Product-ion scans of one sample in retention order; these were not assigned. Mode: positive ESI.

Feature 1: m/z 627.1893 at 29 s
325.0903 (100), 326.0938 (16), 327.0927 (4), 479.9975 (5), 623.0320 (5), 624.0336 (74), 625.0316 (11)

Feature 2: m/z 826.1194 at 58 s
188.0706 (28), 189.0724 (4), 205.0967 (11), 622.0283 (100), 623.0334 (13)

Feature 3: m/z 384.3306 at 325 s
72.0824 (10), 81.0700 (4), 107.0839 (5), 133.1003 (7), 135.1159 (4), 147.1153 (4), 149.1324 (4), 231.2105 (4), 330.2799 (7), 348.2895 (100), 349.2936 (28), 350.2940 (5), 365.3166 (47), 366.3190 (13)

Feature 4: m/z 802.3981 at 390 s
140.0695 (9), 152.0721 (15), 170.0801 (8), 188.0894 (7), 337.2731 (91), 338.2772 (30), 538.2959 (19), 556.3026 (100), 557.3066 (28), 558.3098 (8), 586.3103 (10), 604.3237 (8), 766.3829 (6), 802.3973 (6)

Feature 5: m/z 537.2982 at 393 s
86.0968 (5), 104.1078 (42), 105.1098 (4), 146.9812 (18), 184.0720 (8), 203.0391 (5), 317.1798 (4), 335.1881 (5), 335.2578 (12), 453.1785 (4), 471.1807 (4), 481.2332 (100), 482.2331 (15), 500.3143 (7)

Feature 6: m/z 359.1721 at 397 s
131.0016 (84), 147.0310 (38), 149.0136 (25), 156.0362 (100), 158.9966 (23), 170.9970 (16), 191.0231 (15), 228.0593 (22), 278.1452 (22), 293.0526 (40), 311.0631 (15), 319.1957 (20), 337.2002 (22), 359.1713 (13)

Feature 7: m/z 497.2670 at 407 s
192.9557 (7), 195.0028 (11), 319.1962 (10), 337.2061 (12), 337.2734 (37), 338.2800 (7), 439.2233 (13), 455.1863 (40), 456.1888 (8), 457.2321 (92), 458.2340 (13), 473.1976 (100), 474.1996 (30), 475.2036 (7)

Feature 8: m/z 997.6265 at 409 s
104.1070 (6), 184.0733 (15), 502.3275 (3), 520.3397 (100), 521.3429 (26), 522.3448 (5)

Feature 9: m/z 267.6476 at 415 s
71.0723 (12), 86.0977 (15), 98.9836 (15), 104.1067 (34), 112.9913 (18), 118.9196 (29), 125.0000 (87), 136.9315 (39), 154.9421 (37), 162.9463 (43), 180.9584 (43), 184.0729 (100), 198.9668 (23), 240.0995 (23)

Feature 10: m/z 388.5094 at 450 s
149.0438 (11), 167.0544 (8), 207.0322 (46), 208.0351 (5), 223.0619 (45), 224.0666 (17), 225.0432 (100), 226.0436 (26), 227.0401 (8), 265.0159 (6), 266.9959 (7), 281.0517 (19), 299.0622 (28), 300.0641 (9)

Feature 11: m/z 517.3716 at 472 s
104.1062 (8), 184.0735 (22), 517.3725 (100)

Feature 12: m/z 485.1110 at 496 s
225.0442 (5), 485.1122 (100)

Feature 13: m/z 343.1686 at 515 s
149.0004 (8), 159.0219 (6), 163.0179 (5), 173.0154 (8), 201.0577 (6), 241.1022 (9), 297.1641 (100), 298.1664 (19), 299.1628 (51), 300.1682 (6), 325.1600 (35), 326.1621 (6), 327.1610 (10), 343.1702 (21)

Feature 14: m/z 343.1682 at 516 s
145.0055 (15), 172.0317 (7), 173.0133 (6), 185.0372 (6), 186.0488 (6), 187.0565 (6), 215.0854 (10), 297.1636 (100), 298.1635 (17), 299.1614 (48), 325.1590 (33), 326.1673 (7), 327.1577 (11), 343.1700 (22)

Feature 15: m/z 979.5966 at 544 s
683.3592 (4), 699.3467 (2), 700.3504 (1), 979.5970 (100)

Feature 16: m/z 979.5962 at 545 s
335.2569 (1), 337.2700 (1), 683.3627 (1), 699.3563 (2), 979.5978 (100)

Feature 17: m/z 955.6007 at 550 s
179.1445 (12), 259.2059 (10), 277.2155 (26), 278.2214 (7), 333.2415 (7), 335.2616 (7), 337.2742 (100), 338.2787 (12), 351.2498 (34), 352.2527 (12), 613.4854 (75), 614.4858 (32), 615.4855 (8), 953.5843 (7)

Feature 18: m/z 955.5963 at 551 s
135.1177 (8), 179.1413 (15), 259.2050 (7), 277.2168 (43), 278.2176 (10), 335.2574 (7), 337.2733 (100), 338.2792 (24), 351.2517 (66), 352.2567 (15), 613.4808 (96), 614.4890 (31), 615.4894 (8), 631.4865 (10)

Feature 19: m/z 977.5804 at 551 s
615.4972 (3), 977.5822 (100)

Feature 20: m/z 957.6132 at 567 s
243.2120 (6), 261.2220 (8), 279.2296 (27), 280.2356 (6), 335.2555 (8), 337.2737 (100), 338.2756 (25), 353.2683 (39), 354.2740 (10), 615.5004 (33), 616.5035 (15), 617.5024 (6), 777.5539 (8), 955.5988 (9)

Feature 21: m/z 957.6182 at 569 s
261.2201 (17), 279.2302 (33), 335.2569 (10), 337.2731 (100), 338.2795 (30), 353.2694 (58), 354.2747 (12), 615.5004 (54), 616.4993 (22), 633.5094 (8), 777.5441 (11), 953.5869 (29), 954.5800 (36), 955.5939 (27)

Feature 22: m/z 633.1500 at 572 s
223.0629 (5), 224.0633 (2), 225.0589 (2), 281.0471 (2), 282.0521 (2), 283.0532 (2), 287.0048 (2), 299.0639 (3), 301.0587 (3), 355.0698 (4), 356.0711 (4), 357.0691 (6), 373.1012 (2), 633.1513 (100)

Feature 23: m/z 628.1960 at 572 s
223.0633 (55), 224.0662 (13), 225.0427 (17), 267.0001 (13), 281.0505 (24), 285.0086 (30), 299.0620 (40), 300.0622 (12), 341.0182 (16), 355.0706 (100), 356.0686 (36), 357.0672 (21), 359.0268 (20), 371.1034 (21)

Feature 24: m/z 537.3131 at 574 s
282.2821 (12), 283.2812 (5), 537.3121 (100)

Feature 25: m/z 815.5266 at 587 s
284.8149 (2), 521.3068 (4), 535.2858 (8), 536.2923 (4), 815.5276 (100)

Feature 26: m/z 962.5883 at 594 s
681.3435 (6), 682.3521 (1), 683.3606 (4), 684.3613 (1), 799.5280 (1), 962.5903 (100)

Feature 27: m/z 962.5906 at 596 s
681.3464 (6), 682.3494 (3), 683.3585 (5), 684.3738 (1), 736.5377 (1), 737.5426 (1), 799.5300 (1), 962.5901 (100)

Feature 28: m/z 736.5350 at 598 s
482.3072 (1), 736.5338 (100)

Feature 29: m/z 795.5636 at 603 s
184.0730 (25), 261.2213 (12), 279.2324 (26), 280.2378 (7), 335.2579 (9), 337.2747 (100), 338.2779 (26), 339.2735 (7), 353.2704 (42), 354.2730 (9), 615.4992 (31), 616.5004 (11), 738.5466 (13), 793.5455 (6)

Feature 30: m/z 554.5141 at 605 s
121.0982 (7), 135.1183 (6), 247.2448 (7), 264.2697 (32), 272.2595 (23), 273.2637 (7), 282.2809 (65), 283.2814 (9), 296.2596 (7), 518.4961 (8), 519.4932 (6), 536.5045 (100), 537.5082 (50), 538.5103 (8)

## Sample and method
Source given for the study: food metagenome
Instrument: maXis
Food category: food_source_plant
Material: Couscous_plain_cooked_NS_as_to_fat_added_in_cooking
Method: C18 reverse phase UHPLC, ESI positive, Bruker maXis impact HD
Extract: ethanol-water (19:1)
Setting: solid material, frozen
Project: GFOP - Food - Beverage - Data set 1
Accession: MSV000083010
